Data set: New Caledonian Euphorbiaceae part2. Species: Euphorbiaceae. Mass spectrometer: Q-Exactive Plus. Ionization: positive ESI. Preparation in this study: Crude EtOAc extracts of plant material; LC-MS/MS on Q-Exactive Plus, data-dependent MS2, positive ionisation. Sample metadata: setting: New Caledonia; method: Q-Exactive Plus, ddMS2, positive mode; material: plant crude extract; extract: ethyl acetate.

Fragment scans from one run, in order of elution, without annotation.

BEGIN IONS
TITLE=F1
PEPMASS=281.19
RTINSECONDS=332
281.190 63
252.151 19
239.143 35
225.127 67
211.112 100
199.112 19
197.096 34
187.112 35
185.096 18
173.096 42
109.101 43
95.086 41
83.086 18
69.071 14
END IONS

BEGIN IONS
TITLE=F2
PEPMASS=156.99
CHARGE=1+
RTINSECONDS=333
133.975 16
125.003 36
115.964 100
106.992 34
97.008 12
92.949 10
78.998 6
74.938 31
END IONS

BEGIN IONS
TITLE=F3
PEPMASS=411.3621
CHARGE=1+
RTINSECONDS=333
175.148 31
163.148 52
161.132 39
149.132 47
147.117 31
137.132 40
135.117 86
133.101 31
123.117 32
121.101 59
109.101 57
107.086 46
95.086 100
81.070 58
END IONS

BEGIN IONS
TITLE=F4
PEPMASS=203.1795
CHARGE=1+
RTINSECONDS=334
203.179 100
175.148 9
161.132 18
147.117 69
133.101 28
121.101 20
119.086 23
109.101 36
107.086 31
105.070 27
95.086 48
93.070 15
84.960 15
81.070 26
END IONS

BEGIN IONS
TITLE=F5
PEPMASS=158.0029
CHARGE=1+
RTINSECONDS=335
135.946 4
133.975 8
128.951 9
125.003 100
117.960 27
115.964 49
106.992 91
102.092 6
97.008 31
92.949 6
78.998 16
76.934 8
74.938 19
55.935 7
END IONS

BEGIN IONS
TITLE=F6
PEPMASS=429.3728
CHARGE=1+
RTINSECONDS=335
175.148 37
163.148 49
161.132 32
149.133 44
147.117 45
135.117 100
133.102 40
123.117 34
121.101 62
119.086 38
109.101 70
107.086 36
95.086 77
81.070 40
END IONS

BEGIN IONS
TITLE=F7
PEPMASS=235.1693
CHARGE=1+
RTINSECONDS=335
235.169 100
180.110 3
179.107 43
123.044 2
95.086 1
57.071 32
END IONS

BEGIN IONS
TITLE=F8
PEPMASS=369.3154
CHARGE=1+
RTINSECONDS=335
215.179 28
163.148 38
161.132 59
149.132 32
147.117 100
135.117 61
133.101 35
121.101 44
119.086 29
109.101 35
107.086 37
95.086 47
93.070 29
81.070 43
END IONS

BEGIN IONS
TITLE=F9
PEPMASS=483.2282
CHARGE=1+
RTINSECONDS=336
308.164 7
282.149 16
254.117 8
242.117 15
228.102 4
216.102 6
202.086 38
189.074 8
188.070 100
176.071 5
158.060 6
133.101 4
107.086 4
64.061 4
END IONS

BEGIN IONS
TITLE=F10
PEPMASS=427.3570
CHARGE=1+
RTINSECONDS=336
201.163 43
187.148 46
161.132 54
149.132 40
147.117 47
137.132 42
135.117 65
133.101 39
121.101 70
119.086 39
109.101 62
107.086 55
95.086 100
81.070 72
END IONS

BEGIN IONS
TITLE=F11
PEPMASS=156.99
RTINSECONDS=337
133.975 17
125.003 37
115.964 100
106.992 34
97.008 12
92.948 10
78.998 7
74.938 31
END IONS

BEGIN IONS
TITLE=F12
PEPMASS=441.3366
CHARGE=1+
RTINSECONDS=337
423.325 100
189.164 33
147.117 31
137.133 50
135.117 43
133.101 32
123.117 40
121.102 45
119.086 32
109.102 57
107.086 39
95.086 90
95.050 71
81.070 54
END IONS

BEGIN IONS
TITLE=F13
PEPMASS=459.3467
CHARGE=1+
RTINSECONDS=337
441.334 18
423.326 17
191.179 31
189.164 17
135.117 25
133.101 17
123.117 19
121.101 22
119.086 16
109.101 26
107.086 20
95.086 42
95.050 100
81.070 17
END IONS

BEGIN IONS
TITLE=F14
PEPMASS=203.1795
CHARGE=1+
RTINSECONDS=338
203.179 100
161.132 24
147.117 88
145.101 15
133.101 53
121.102 18
119.086 36
109.101 46
107.086 29
105.070 35
95.086 48
93.070 12
84.960 37
81.070 30
END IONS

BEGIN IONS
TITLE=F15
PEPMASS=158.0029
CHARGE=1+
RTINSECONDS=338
135.970 6
133.975 10
128.951 8
125.003 100
117.960 31
115.964 58
106.992 91
102.092 7
97.008 29
92.949 8
78.998 17
76.934 10
74.938 22
55.935 7
END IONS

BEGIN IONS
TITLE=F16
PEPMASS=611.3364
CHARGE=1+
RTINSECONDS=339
546.279 12
545.278 92
529.247 8
528.270 11
527.266 63
518.289 13
517.282 100
512.238 21
511.233 28
499.270 17
465.263 11
453.264 7
451.228 8
294.075 10
END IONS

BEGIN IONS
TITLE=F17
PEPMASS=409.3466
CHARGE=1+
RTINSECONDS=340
227.179 35
187.148 43
161.133 38
149.132 38
147.117 38
137.133 44
135.117 43
133.101 42
123.117 44
121.101 54
109.101 62
107.086 54
95.086 100
81.070 65
END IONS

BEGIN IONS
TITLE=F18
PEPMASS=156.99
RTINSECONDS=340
133.975 17
125.003 31
115.964 100
106.992 30
97.008 10
92.949 10
78.998 6
74.938 32
END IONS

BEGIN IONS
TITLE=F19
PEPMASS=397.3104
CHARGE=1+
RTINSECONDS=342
217.122 18
203.179 21
191.179 24
161.132 100
147.117 84
135.117 29
133.101 28
123.117 19
121.101 36
119.086 21
109.101 31
107.086 27
95.086 43
81.070 22
END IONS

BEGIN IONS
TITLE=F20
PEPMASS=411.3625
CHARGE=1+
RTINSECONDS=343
189.164 44
175.148 33
163.148 52
161.132 40
149.132 43
147.117 39
135.117 54
133.101 34
121.101 62
119.086 43
109.101 63
107.086 63
95.086 100
81.070 53
END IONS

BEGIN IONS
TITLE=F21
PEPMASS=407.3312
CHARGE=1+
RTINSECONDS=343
199.148 46
185.133 43
171.117 39
147.117 38
135.117 54
133.101 47
123.117 40
121.102 58
119.086 44
109.102 59
107.086 51
95.086 100
81.070 64
69.071 42
END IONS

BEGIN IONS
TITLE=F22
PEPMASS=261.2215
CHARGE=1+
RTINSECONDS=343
261.221 67
243.211 79
163.148 45
149.133 55
147.117 40
145.101 41
135.117 74
121.101 87
107.086 91
95.086 72
93.070 100
81.070 84
79.055 47
67.055 54
END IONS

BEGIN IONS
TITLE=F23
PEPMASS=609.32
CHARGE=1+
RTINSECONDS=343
544.267 11
543.263 69
527.270 47
525.251 51
518.286 12
517.283 68
510.226 14
509.219 22
500.277 13
499.272 100
481.261 37
451.226 11
397.205 13
294.076 13
END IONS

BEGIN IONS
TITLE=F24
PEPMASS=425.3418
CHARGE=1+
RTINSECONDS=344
189.164 42
173.133 40
163.148 47
161.133 71
147.117 48
145.101 40
135.117 68
133.101 50
121.101 69
119.086 49
109.102 79
107.086 66
95.086 100
81.070 62
END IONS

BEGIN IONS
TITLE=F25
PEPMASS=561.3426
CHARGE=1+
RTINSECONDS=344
397.235 8
395.257 12
329.174 8
261.147 8
257.152 9
245.116 8
230.124 8
229.120 100
217.121 8
END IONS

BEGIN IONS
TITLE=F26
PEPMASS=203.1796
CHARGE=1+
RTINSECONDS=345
203.180 100
161.133 21
147.117 82
133.101 33
123.117 12
121.102 25
119.086 27
109.102 38
107.086 32
105.070 29
95.086 57
93.070 13
84.960 15
81.070 25
END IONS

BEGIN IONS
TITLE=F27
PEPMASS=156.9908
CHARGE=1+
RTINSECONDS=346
133.975 16
125.003 26
115.964 100
106.992 23
97.008 8
92.949 10
78.998 4
74.938 30
END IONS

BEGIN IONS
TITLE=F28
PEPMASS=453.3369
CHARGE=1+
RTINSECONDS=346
227.143 10
138.136 7
137.132 100
123.117 50
121.102 8
109.101 44
107.086 8
97.102 7
95.086 86
83.086 12
81.070 67
69.071 10
67.055 8
57.071 9
END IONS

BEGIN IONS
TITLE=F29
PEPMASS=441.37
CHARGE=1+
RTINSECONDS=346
187.148 24
161.133 23
149.133 27
147.117 22
137.133 58
135.117 36
123.117 39
121.101 39
119.086 23
109.101 56
107.086 35
95.086 100
81.070 64
69.070 22
END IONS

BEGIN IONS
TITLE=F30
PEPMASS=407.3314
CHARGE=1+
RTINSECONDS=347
407.331 44
199.148 47
185.132 48
171.117 44
161.133 45
135.117 53
133.101 59
123.117 47
121.101 70
119.086 55
109.102 75
107.086 73
95.086 100
81.070 76
END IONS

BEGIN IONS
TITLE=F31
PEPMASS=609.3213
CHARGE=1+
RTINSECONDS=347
544.266 7
543.263 67
527.269 52
525.252 45
517.283 54
510.224 15
509.216 16
500.275 16
499.272 100
481.262 30
397.201 12
294.076 14
63.989 20
63.985 27
END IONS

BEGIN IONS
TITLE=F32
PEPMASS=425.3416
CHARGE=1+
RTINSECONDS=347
201.164 41
189.164 45
161.133 45
149.132 42
147.117 52
135.117 64
133.101 46
123.117 44
121.102 76
109.102 94
107.086 63
95.086 100
93.070 44
81.070 66
END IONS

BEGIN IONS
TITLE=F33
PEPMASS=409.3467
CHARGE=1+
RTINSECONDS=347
203.179 55
187.148 38
177.164 41
163.148 37
149.133 50
147.117 39
135.117 45
133.101 41
121.101 60
119.086 40
109.101 59
107.086 64
95.086 100
81.070 58
END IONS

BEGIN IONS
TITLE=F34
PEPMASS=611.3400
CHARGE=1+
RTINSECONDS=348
546.277 14
545.277 100
529.250 15
528.271 15
527.266 60
519.279 9
518.284 9
517.283 60
512.242 25
511.234 43
501.269 10
499.272 10
455.280 8
451.222 16
END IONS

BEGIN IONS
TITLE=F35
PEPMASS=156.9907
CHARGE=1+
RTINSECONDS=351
133.975 18
125.003 28
115.964 100
106.992 26
97.008 9
92.949 10
78.998 5
74.938 32
END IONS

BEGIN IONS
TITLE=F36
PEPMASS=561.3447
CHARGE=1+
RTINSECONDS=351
561.347 4
397.235 5
379.225 5
329.210 4
329.173 4
298.185 12
297.182 100
261.146 4
229.119 22
189.088 11
161.057 12
95.086 4
93.070 4
93.032 4
END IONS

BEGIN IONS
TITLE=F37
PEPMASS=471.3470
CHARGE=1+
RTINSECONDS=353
189.164 35
187.148 100
175.148 39
163.148 73
161.133 26
149.133 35
135.117 41
133.101 28
123.117 32
121.101 46
119.086 29
109.101 46
107.086 40
95.086 59
END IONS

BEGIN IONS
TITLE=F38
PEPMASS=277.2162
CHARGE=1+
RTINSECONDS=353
235.169 100
149.132 15
135.117 33
121.101 30
119.086 13
107.086 39
95.086 23
93.070 60
81.070 30
79.055 31
69.070 14
67.055 20
57.071 18
55.055 13
END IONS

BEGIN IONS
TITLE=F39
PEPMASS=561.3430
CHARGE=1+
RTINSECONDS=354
561.347 15
397.235 25
395.253 14
379.224 12
329.173 10
297.182 18
271.166 7
257.151 7
229.120 100
193.084 45
177.089 6
161.057 57
123.042 6
95.086 12
END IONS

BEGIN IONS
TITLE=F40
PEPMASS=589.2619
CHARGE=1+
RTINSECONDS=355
589.262 27
572.253 19
571.252 100
557.236 7
543.253 23
527.227 25
482.224 6
481.220 63
445.146 21
383.144 6
185.041 30
97.102 5
95.086 4
95.050 5
END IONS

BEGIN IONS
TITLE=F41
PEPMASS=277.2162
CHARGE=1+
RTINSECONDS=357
277.216 49
151.112 36
133.101 35
109.101 32
107.086 60
105.070 37
95.086 39
95.050 62
93.070 100
81.070 84
81.034 72
79.055 62
69.071 65
67.055 75
END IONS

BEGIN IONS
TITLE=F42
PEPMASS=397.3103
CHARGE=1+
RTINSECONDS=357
203.179 28
191.179 20
161.132 66
149.133 22
147.117 100
135.117 27
133.101 28
123.117 17
121.101 37
119.086 21
109.101 32
107.086 24
95.086 40
81.070 20
END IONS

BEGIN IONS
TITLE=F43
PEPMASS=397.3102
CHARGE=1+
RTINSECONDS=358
203.180 24
191.180 18
161.133 74
149.133 22
147.117 100
135.117 28
133.101 27
123.117 19
121.101 38
119.086 22
109.102 31
107.086 23
95.086 42
81.070 23
END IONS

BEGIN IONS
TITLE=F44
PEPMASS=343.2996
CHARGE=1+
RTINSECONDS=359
325.289 26
163.148 27
161.132 26
149.133 36
147.117 29
137.133 45
135.117 45
133.101 29
123.117 49
121.101 47
109.101 72
107.086 47
95.086 100
81.070 69
END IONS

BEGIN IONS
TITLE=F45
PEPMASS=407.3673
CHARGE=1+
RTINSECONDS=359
407.368 40
257.226 31
159.117 31
149.133 36
147.117 40
137.133 39
135.117 39
123.117 34
121.101 43
109.102 77
107.086 41
95.086 100
81.070 53
69.070 31
END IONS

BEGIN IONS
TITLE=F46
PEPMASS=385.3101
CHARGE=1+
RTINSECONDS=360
385.311 36
367.299 66
191.180 36
177.127 21
163.112 100
149.133 20
145.101 23
135.117 45
123.117 29
121.101 27
109.101 28
107.086 20
95.086 36
81.070 21
END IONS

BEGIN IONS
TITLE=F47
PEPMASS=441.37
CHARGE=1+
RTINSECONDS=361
191.179 34
189.164 32
175.148 35
161.133 44
149.133 33
147.117 35
135.117 54
133.101 40
121.101 54
119.086 42
109.101 73
107.086 57
95.086 100
81.070 51
END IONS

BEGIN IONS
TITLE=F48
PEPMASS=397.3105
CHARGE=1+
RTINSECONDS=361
203.179 25
191.179 22
161.132 93
149.132 26
147.117 100
135.117 33
133.101 33
123.117 22
121.101 44
119.086 27
109.101 38
107.086 29
95.086 51
81.070 25
END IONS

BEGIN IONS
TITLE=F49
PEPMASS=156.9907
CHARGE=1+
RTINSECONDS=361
133.975 17
125.003 20
115.964 100
106.992 18
97.008 6
92.948 10
78.998 4
74.938 31
END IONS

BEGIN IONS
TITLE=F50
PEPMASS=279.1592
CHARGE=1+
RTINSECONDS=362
150.027 4
149.023 100
121.101 4
109.101 5
107.086 3
95.086 7
93.070 5
81.070 10
69.070 4
67.055 7
57.071 26
END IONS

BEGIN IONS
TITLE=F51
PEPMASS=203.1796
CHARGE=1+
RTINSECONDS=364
203.180 100
161.133 24
147.117 73
133.101 41
121.101 21
119.086 34
109.101 37
107.086 28
105.070 30
95.086 42
93.070 12
84.960 36
81.070 19
69.071 11
END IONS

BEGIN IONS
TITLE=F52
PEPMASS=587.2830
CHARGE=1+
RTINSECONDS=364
587.282 100
543.291 30
415.138 10
410.673 7
371.145 30
350.721 8
95.086 7
END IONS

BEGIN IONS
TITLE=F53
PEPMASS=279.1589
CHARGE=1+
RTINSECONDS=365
219.057 4
150.027 4
149.023 100
123.117 5
109.101 8
107.086 5
95.086 15
93.070 5
83.086 4
81.070 17
71.086 6
69.070 8
67.055 11
57.071 12
END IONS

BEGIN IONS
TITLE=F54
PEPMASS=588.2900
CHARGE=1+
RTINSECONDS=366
588.286 42
434.149 5
433.147 13
416.140 35
415.136 100
384.114 15
383.110 46
372.149 6
371.147 19
57.070 3
END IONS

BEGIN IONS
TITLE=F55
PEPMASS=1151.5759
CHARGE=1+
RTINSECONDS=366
588.286 12
587.283 100
416.140 3
415.136 42
383.110 13
371.146 7
END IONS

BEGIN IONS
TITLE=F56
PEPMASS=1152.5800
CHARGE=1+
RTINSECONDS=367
589.288 5
588.286 46
587.283 100
433.146 3
416.140 13
415.136 47
384.113 4
383.110 15
371.146 7
END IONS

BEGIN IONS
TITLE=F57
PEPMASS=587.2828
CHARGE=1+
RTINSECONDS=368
587.283 83
567.647 5
433.148 7
416.141 6
415.136 100
383.110 55
371.145 23
231.168 4
END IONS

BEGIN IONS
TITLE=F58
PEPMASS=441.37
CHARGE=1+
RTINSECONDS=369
191.179 37
189.164 41
163.148 33
161.133 39
147.117 43
135.117 57
133.101 42
123.117 42
121.101 67
119.086 36
109.101 78
107.086 56
95.086 100
81.070 44
END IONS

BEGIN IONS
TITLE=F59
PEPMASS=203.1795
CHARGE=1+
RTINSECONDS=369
203.179 100
175.148 11
161.133 23
147.117 64
133.101 34
121.101 19
119.086 26
109.101 43
107.086 32
105.070 29
95.086 54
93.070 14
84.960 12
81.070 26
END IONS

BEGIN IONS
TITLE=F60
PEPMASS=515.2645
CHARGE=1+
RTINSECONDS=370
343.118 49
279.101 46
251.107 51
219.065 59
169.101 38
135.044 50
111.008 49
97.065 40
95.086 61
85.102 51
83.013 43
81.071 70
71.086 100
57.071 55
END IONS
